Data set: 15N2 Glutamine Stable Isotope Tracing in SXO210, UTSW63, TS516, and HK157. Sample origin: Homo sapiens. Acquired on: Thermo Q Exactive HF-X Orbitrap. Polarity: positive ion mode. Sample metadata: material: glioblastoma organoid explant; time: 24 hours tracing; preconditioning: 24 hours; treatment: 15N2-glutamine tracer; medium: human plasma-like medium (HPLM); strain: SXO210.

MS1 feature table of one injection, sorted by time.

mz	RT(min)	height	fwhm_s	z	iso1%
394.875	14.33	5.0e4	9	-	-
208.990	14.33	5.0e4	8	-	-
158.012	14.33	4.3e4	51	-	-
212.114	14.33	4.0e4	15	-	-
212.100	14.35	3.0e5	25	-	-
129.102	14.35	6.0e4	32	-	-
150.115	14.35	5.7e4	12	-	-
476.304	14.35	4.4e4	16	-	-
107.089	14.35	3.9e4	13	-	-
178.986	14.37	7.5e4	13	-	-
367.910	14.37	6.4e4	57	-	-
339.970	14.37	6.1e4	20	-	-
240.094	14.37	5.6e4	10	-	-
387.148	14.37	5.4e4	40	-	-
418.891	14.37	5.2e4	16	-	-
211.169	14.37	4.0e4	18	-	-
73.028	14.37	3.8e4	13	-	-
123.079	14.37	3.8e4	13	-	-
74.096	14.39	1.5e6	9	1	4
212.038	14.39	1.1e5	18	-	-
280.982	14.39	7.8e4	49	-	-
155.081	14.39	6.8e4	15	-	-
118.064	14.39	6.6e4	18	-	-
118.084	14.39	6.4e4	15	-	-
212.083	14.39	5.4e4	14	-	-
139.111	14.39	4.7e4	12	-	-
205.047	14.39	3.7e4	9	-	-
132.076	14.41	1.3e6	5	-	-
212.089	14.41	1.2e5	7	-	-
170.128	14.41	1.0e5	38	-	-
126.022	14.41	6.2e4	8	-	-
179.063	14.41	5.2e4	14	-	-
434.865	14.41	4.9e4	9	-	-
391.283	14.41	4.8e4	39	-	-
281.050	14.41	4.4e4	13	-	-
432.278	14.41	3.9e4	16	-	-
157.170	14.43	1.0e6	23	-	-
198.000	14.43	2.4e5	75	-	-
240.010	14.43	1.9e5	57	-	-
186.123	14.43	1.9e5	105	-	-
